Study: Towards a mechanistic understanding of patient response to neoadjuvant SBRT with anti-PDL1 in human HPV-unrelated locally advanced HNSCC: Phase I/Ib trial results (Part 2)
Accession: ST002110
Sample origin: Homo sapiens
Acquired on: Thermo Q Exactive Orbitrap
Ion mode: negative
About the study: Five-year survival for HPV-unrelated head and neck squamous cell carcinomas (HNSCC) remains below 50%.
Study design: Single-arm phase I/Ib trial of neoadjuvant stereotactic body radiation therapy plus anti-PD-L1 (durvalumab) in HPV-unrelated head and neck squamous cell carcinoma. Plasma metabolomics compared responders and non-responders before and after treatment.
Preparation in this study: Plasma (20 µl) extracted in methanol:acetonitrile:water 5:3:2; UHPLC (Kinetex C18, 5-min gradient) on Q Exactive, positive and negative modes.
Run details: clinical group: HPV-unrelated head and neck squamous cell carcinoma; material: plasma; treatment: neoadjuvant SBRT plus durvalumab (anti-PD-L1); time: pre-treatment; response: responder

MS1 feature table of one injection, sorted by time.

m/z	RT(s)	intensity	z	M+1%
558.333	116	2.7e4	1	28
854.591	116	2.3e4	-	-
840.576	116	2.1e4	1	47
454.273	116	1.8e4	-	-
829.580	116	1.6e4	-	-
737.537	116	1.4e4	-	-
745.550	116	1.2e4	-	-
168.029	116	1.1e4	-	-
733.550	116	7.1e3	-	-
802.561	117	1.3e5	1	51
761.582	117	7.7e4	-	-
255.160	117	5.9e4	1	16
256.192	117	5.6e4	-	-
817.580	117	4.4e4	1	59
826.561	117	3.0e4	-	-
831.595	117	2.4e4	-	-
429.180	117	2.2e4	1	28
792.532	117	1.5e4	1	47
407.265	117	1.3e4	-	-
377.290	117	1.3e4	-	-
327.218	117	8.8e3	-	-
508.339	117	8.8e3	-	-
444.142	117	7.8e3	-	-
759.566	117	7.1e3	-	-
391.289	117	7.1e3	-	-
284.268	117	6.2e3	-	-
585.352	117	6.1e3	-	-
774.585	117	5.5e3	-	-
279.164	117	1.0e5	-	-
290.197	117	3.5e4	-	-
621.303	117	2.9e4	-	-
163.075	117	2.4e4	-	-
269.176	117	2.1e4	-	-
221.103	117	1.9e4	-	-
268.192	117	1.8e4	-	-
371.138	117	1.3e4	-	-
277.144	117	8.2e3	-	-
446.170	117	8.1e3	-	-
271.228	117	7.1e3	-	-
153.091	117	6.8e3	-	-
267.124	118	1.7e5	-	-
597.305	118	1.4e5	-	-
305.216	118	1.0e5	1	13
141.091	118	5.8e4	-	-
152.034	118	3.3e4	-	-
253.144	118	2.6e4	-	-
287.223	118	9.1e3	-	-
443.195	118	7.3e3	-	-
819.551	118	6.4e3	-	-
281.125	118	6.2e3	-	-
489.147	118	6.2e3	-	-
421.148	118	6.0e3	-	-
248.080	118	5.8e3	-	-
215.165	118	9.2e4	-	-
365.164	118	7.6e4	-	-
828.576	118	2.7e4	-	-
844.607	118	2.5e4	-	-
556.317	118	2.1e4	-	-
832.603	118	1.1e4	-	-
306.201	118	1.1e4	-	-
183.010	118	9.0e3	-	-
850.560	118	7.7e3	-	-
329.233	118	7.6e3	-	-
520.393	118	6.8e3	-	-
329.197	118	6.4e3	-	-
583.336	118	6.4e3	-	-
367.261	118	6.3e3	-	-
764.556	118	5.9e3	-	-
794.532	118	5.8e3	-	-
417.267	118	5.0e3	-	-
323.190	119	2.4e4	-	-
411.169	119	2.3e4	-	-
357.123	119	2.0e4	-	-
341.174	119	1.1e4	-	-
738.540	119	5.8e3	-	-
165.091	119	1.7e5	1	10
199.133	119	1.4e5	1	11
367.215	119	1.9e4	-	-
285.207	119	1.8e4	-	-
383.175	119	8.5e3	-	-
270.208	120	1.2e5	-	-
257.176	120	8.7e4	1	17
213.149	120	7.1e4	1	11
283.191	120	6.5e4	1	16
201.149	120	4.5e4	-	-
177.091	120	4.2e4	-	-
307.195	120	3.2e4	-	-
366.221	120	2.0e4	-	-
366.165	120	1.5e4	-	-
425.185	120	1.3e4	-	-
377.301	120	1.2e4	-	-
443.242	120	1.1e4	-	-
403.288	120	9.7e3	-	-
852.575	120	9.2e3	-	-
269.212	120	9.1e3	-	-
455.267	120	6.7e3	-	-
449.294	120	6.0e3	-	-
530.302	120	1.2e5	1	32
480.309	120	9.0e4	1	26
557.320	120	4.3e4	1	22
